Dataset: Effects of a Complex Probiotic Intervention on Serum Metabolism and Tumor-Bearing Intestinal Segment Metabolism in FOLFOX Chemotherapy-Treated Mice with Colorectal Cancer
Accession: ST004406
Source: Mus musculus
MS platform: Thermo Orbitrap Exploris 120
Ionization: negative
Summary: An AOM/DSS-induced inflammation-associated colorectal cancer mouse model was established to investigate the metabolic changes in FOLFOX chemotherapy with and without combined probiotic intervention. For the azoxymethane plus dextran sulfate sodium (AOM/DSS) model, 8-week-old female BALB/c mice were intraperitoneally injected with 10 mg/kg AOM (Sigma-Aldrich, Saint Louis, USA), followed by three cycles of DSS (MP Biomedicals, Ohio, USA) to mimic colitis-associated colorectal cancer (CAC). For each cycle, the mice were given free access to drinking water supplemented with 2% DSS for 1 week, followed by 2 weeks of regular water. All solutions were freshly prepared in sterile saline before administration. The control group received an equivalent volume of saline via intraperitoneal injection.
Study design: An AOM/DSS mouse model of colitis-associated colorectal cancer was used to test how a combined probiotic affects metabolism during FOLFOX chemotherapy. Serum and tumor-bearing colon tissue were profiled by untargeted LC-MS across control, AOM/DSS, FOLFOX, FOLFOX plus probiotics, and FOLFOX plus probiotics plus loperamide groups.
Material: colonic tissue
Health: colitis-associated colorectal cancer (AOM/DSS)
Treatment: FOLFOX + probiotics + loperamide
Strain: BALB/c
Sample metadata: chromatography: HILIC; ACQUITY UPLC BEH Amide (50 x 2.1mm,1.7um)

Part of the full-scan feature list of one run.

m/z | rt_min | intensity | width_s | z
949.611 | 0.76 | 4.1e5 | 9 | 1
904.559 | 0.76 | 3.9e5 | 9 | -
122.970 | 0.76 | 3.3e5 | 18 | -
908.544 | 0.76 | 2.8e5 | 8 | -
380.045 | 0.76 | 1.8e5 | 13 | -
93.973 | 0.76 | 1.3e5 | 8 | -
179.055 | 0.76 | 1.3e5 | 25 | -
290.051 | 0.76 | 1.2e5 | 7 | -
964.571 | 0.76 | 1.2e5 | 7 | -
314.017 | 0.77 | 7.0e5 | 11 | -
296.991 | 0.77 | 5.5e5 | 11 | -
498.288 | 0.77 | 5.4e5 | 17 | 1
249.062 | 0.77 | 5.1e5 | 5 | -
260.040 | 0.77 | 2.4e5 | 7 | -
170.996 | 0.77 | 2.1e5 | 4 | -
354.081 | 0.77 | 1.6e5 | 11 | -
327.071 | 0.77 | 1.5e5 | 3 | -
893.551 | 0.77 | 1.2e5 | 6 | -
211.133 | 0.78 | 1.0e6 | 3 | -
250.056 | 0.78 | 9.9e5 | 17 | 1
130.014 | 0.78 | 8.4e5 | 20 | -
172.024 | 0.78 | 6.7e5 | 10 | -
122.970 | 0.78 | 4.0e5 | 11 | -
906.534 | 0.78 | 3.9e5 | 7 | -
320.097 | 0.78 | 3.2e5 | 11 | -
383.064 | 0.78 | 3.1e5 | 13 | -
930.576 | 0.78 | 3.1e5 | 9 | -
363.066 | 0.78 | 3.0e5 | 10 | -
340.079 | 0.78 | 2.4e5 | 11 | -
895.550 | 0.78 | 2.4e5 | 7 | 1
897.559 | 0.78 | 2.3e5 | 7 | -
329.028 | 0.78 | 2.2e5 | 9 | -
880.517 | 0.78 | 2.0e5 | 7 | -
869.526 | 0.78 | 1.9e5 | 6 | -
878.504 | 0.78 | 1.9e5 | 4 | -
175.013 | 0.78 | 1.7e5 | 27 | -
74.024 | 0.78 | 1.5e5 | 19 | -
985.559 | 0.78 | 1.5e5 | 7 | -
915.545 | 0.78 | 1.3e5 | 7 | -
973.607 | 0.78 | 1.3e5 | 6 | -
